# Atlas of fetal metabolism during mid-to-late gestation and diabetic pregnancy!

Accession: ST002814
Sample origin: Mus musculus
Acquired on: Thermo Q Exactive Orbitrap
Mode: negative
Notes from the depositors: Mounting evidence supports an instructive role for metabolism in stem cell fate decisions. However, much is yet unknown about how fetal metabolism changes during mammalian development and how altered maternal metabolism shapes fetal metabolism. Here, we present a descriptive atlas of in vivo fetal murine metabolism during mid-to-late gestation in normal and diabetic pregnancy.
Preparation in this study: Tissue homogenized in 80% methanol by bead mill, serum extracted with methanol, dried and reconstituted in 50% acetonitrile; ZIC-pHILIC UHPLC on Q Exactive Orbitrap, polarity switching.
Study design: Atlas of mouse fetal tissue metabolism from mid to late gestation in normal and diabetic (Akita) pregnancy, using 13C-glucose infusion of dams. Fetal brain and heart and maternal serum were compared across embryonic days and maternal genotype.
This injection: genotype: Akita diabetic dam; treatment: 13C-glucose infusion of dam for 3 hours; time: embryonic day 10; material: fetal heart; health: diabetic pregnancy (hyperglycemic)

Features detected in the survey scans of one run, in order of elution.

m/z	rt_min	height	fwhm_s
157.0490	2.55	1.9e5	24
194.0115	2.60	4.0e5	37
147.0648	2.60	2.4e5	78
127.0385	2.60	2.1e5	18
205.0243	2.60	1.6e5	39
250.0357	2.60	1.1e5	118
233.1021	2.60	1.0e5	27
242.9816	2.65	3.5e5	49
166.0130	2.65	3.3e5	42
120.9560	2.65	2.8e5	24
161.0805	2.65	1.4e5	37
206.1385	2.65	1.3e5	48
227.1275	2.65	1.1e5	37
217.0706	2.65	9.9e4	21
137.0341	2.70	2.1e5	63
219.0863	2.70	1.3e5	31
112.0386	2.70	1.3e5	43
99.0072	2.75	2.6e5	54
127.0388	2.75	2.3e5	28
151.0151	2.75	1.8e5	53
175.0961	2.75	1.1e5	18
136.0139	2.80	4.7e5	28
162.0295	2.80	2.3e5	34
118.0575	2.80	1.5e5	22
358.0637	2.80	1.4e5	27
187.1155	2.80	1.1e5	21
199.0597	2.86	4.6e5	19
155.0699	2.86	4.4e5	15
171.0648	2.86	3.7e5	28
172.0964	2.86	2.0e5	80
114.0670	2.86	1.8e5	28
191.0910	2.86	1.7e5	43
185.1105	2.86	1.2e5	220
75.0436	2.86	1.1e5	25
189.0753	2.86	1.0e5	21
255.0867	2.86	9.4e4	34
122.0349	2.91	2.5e5	12
211.0363	2.91	1.3e5	37
169.0240	2.91	1.1e5	16
97.0642	2.91	8.2e4	16
294.2426	2.91	8.1e4	12
87.0349	2.91	6.9e4	19
79.9554	2.91	5.7e4	138
119.0701	2.96	4.9e5	34
98.0232	2.96	1.7e5	54
315.1340	2.96	1.5e5	65
180.0287	2.96	1.0e5	47
145.0127	2.96	8.7e4	31
227.0660	3.01	2.7e5	34
168.0486	3.01	2.0e5	232
445.0767	3.01	1.5e5	34
182.9356	3.01	1.1e5	28
233.0756	3.01	1.0e5	19
446.1763	3.01	1.0e5	35
121.0567	3.01	9.8e4	12
153.9801	3.01	9.0e4	34
182.9712	3.01	8.9e4	227
111.0438	3.01	6.6e4	22
269.0787	3.01	5.4e4	41
447.0732	3.01	3.4e4	31
102.0367	3.06	6.0e4	221
130.0571	3.06	5.6e4	19
439.1131	3.06	3.6e4	28
185.0078	3.11	1.1e5	22
182.9905	3.11	9.5e4	66
182.9538	3.11	8.0e4	19
237.0906	3.11	7.3e4	211
182.0444	3.11	5.3e4	41
203.0199	3.11	5.2e4	38
187.1073	3.11	4.6e4	31
265.1073	3.11	4.3e4	25
86.0313	3.11	3.7e4	32
262.0661	3.11	3.3e4	47
154.0130	3.16	3.6e5	38
436.1127	3.16	3.5e5	54
207.0649	3.16	2.3e5	31
114.0544	3.16	1.6e5	69
231.0038	3.16	1.2e5	12
121.0497	3.16	7.8e4	25
228.0693	3.16	6.4e4	31
178.0132	3.16	3.5e4	19
211.0963	3.16	3.2e4	47
197.0807	3.16	3.0e4	91
139.0134	3.22	3.1e5	35
142.9969	3.22	1.8e5	16
179.0336	3.22	6.8e4	41
217.1182	3.22	4.1e4	25
451.1714	3.22	3.0e4	41
182.9785	3.22	3.0e4	41
357.1294	3.22	2.6e4	29
177.0754	3.27	2.1e5	94
136.9899	3.27	6.7e4	32
163.0261	3.27	6.2e4	51
189.0329	3.27	4.5e4	51
167.0524	3.27	3.2e4	116
216.1230	3.27	2.9e4	41
266.0886	3.32	1.0e5	45
128.0088	3.32	9.4e4	22
133.0507	3.32	5.8e4	42
244.9635	3.32	5.3e4	221
